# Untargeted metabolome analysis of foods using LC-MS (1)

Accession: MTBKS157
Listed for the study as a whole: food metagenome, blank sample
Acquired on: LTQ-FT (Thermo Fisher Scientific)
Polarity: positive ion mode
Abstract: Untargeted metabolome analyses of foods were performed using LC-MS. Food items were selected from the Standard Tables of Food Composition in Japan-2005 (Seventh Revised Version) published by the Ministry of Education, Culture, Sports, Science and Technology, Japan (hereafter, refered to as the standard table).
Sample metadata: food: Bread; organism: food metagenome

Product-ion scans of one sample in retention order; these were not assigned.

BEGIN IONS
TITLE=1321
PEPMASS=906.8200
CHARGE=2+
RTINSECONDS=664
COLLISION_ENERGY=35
430.822 6
498.834 7
566.818 7
634.727 34
702.663 44
770.140 9
770.755 100
838.629 50
872.753 7
1246.365 6
1450.250 5
1586.213 5
END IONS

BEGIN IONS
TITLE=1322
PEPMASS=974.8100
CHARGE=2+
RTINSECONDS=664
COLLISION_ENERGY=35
566.858 5
634.888 9
702.656 48
770.801 48
838.636 100
872.789 10
906.601 53
940.719 19
1450.443 4
1878.617 27
1884.821 5
1893.301 6
1928.107 10
1936.999 10
1940.708 6
1941.620 4
END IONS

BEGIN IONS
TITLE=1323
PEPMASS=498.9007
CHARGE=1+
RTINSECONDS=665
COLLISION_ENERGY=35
226.931 8
362.740 57
430.841 100
END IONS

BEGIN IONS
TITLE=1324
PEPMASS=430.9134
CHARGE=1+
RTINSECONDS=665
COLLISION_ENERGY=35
226.882 9
294.883 15
362.764 100
END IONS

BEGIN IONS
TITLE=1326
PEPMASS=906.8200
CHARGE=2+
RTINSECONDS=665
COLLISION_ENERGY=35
498.881 7
566.837 7
634.671 31
702.756 35
770.737 100
838.656 41
872.683 4
1586.336 4
END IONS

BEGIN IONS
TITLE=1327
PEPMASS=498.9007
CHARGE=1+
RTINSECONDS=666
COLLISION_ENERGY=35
226.885 7
362.855 52
430.743 100
END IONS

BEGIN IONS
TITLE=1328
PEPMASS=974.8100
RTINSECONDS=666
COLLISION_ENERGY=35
702.748 57
718.124 7
749.087 11
770.660 73
838.569 100
906.565 97
956.377 19
END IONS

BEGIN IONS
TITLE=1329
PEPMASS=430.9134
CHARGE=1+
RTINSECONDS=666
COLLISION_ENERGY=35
226.890 10
294.881 14
362.733 100
END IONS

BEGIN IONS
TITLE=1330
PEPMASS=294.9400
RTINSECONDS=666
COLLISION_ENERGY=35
226.882 100
END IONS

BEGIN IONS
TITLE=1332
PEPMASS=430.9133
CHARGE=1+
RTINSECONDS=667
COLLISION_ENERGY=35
226.946 8
294.834 12
362.750 100
END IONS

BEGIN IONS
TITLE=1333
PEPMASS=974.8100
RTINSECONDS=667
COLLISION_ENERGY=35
367.978 7
566.785 19
634.765 11
702.754 61
710.976 7
770.659 42
838.128 21
838.789 100
852.640 5
854.759 7
894.151 24
906.649 37
930.014 4
940.464 14
951.074 7
951.896 23
END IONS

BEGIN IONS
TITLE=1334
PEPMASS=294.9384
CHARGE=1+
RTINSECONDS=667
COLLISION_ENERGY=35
226.888 100
END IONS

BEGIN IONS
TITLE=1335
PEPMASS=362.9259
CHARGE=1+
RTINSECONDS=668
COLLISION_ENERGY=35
226.934 100
END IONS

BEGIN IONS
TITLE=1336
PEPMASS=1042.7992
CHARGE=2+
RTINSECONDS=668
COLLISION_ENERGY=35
1883.854 6
1892.104 6
1912.997 6
1923.036 7
1932.229 12
1944.317 12
1951.746 30
1953.419 11
1955.006 11
1957.984 58
1959.783 11
1970.212 11
1973.699 100
1977.863 7
1984.196 7
1992.653 6
1993.296 7
1996.223 27
END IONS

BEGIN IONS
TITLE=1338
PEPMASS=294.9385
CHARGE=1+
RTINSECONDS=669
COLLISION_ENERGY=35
226.862 100
END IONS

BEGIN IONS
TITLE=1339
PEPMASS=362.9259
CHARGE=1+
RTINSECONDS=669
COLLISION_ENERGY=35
226.903 100
END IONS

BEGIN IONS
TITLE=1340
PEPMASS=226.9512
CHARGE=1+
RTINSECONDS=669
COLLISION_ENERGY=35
90.835 4
158.783 100
END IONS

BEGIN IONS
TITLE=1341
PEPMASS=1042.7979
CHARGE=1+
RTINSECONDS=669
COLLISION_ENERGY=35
406.134 34
634.999 57
659.818 12
770.827 24
838.194 13
906.484 55
910.622 100
940.258 65
952.858 10
981.770 14
END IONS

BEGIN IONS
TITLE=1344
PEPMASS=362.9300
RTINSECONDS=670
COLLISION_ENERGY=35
226.895 100
END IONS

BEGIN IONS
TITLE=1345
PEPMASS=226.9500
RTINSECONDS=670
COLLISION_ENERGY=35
158.939 100
END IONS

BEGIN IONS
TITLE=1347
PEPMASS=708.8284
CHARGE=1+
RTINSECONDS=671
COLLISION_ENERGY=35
436.877 8
446.503 5
488.568 9
504.809 11
529.024 6
546.220 11
556.739 17
569.587 6
572.730 54
640.658 100
641.322 37
644.150 10
651.693 8
659.855 17
674.550 16
686.070 11
END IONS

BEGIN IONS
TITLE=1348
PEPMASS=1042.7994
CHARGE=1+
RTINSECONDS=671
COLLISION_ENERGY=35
634.806 47
749.481 25
759.797 14
761.070 31
770.630 100
838.955 23
845.678 13
872.562 16
906.079 27
906.776 44
972.583 10
973.996 12
974.707 27
978.457 45
996.518 24
997.136 15
999.498 35
1008.994 76
END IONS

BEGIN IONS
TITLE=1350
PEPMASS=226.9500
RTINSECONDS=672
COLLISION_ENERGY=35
90.873 4
158.842 100
END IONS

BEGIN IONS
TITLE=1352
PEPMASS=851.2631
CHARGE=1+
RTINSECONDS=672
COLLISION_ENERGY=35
347.180 8
509.249 38
527.270 50
629.290 5
671.312 56
689.328 100
731.308 6
791.343 63
792.372 4
833.413 4
END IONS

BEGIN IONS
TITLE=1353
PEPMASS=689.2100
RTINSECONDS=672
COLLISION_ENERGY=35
347.183 22
365.240 19
467.305 5
509.248 76
510.233 6
527.283 100
528.362 4
629.308 46
630.406 4
671.419 5
END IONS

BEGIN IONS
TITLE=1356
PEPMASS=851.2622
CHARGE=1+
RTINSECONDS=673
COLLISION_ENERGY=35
347.253 8
365.163 4
509.303 36
527.302 40
671.282 52
689.329 100
731.392 5
791.335 57
792.349 4
833.392 5
END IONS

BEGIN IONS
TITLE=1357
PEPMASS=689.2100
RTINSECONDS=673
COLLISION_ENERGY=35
347.142 22
365.243 21
509.286 71
527.226 100
528.392 5
629.300 42
630.384 5
END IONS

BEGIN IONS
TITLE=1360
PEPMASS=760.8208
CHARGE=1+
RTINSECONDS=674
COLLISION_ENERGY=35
488.756 5
509.184 10
556.863 21
590.193 5
599.456 16
624.754 44
671.450 8
680.420 100
692.602 91
693.511 8
715.121 21
END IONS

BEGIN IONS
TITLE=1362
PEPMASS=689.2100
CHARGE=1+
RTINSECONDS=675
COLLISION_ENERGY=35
347.213 27
365.192 16
509.247 77
527.284 100
528.326 5
552.630 4
569.304 5
620.784 5
629.328 43
671.269 5
END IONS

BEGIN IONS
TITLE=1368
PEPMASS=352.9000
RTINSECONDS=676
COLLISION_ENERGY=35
216.823 100
226.949 76
END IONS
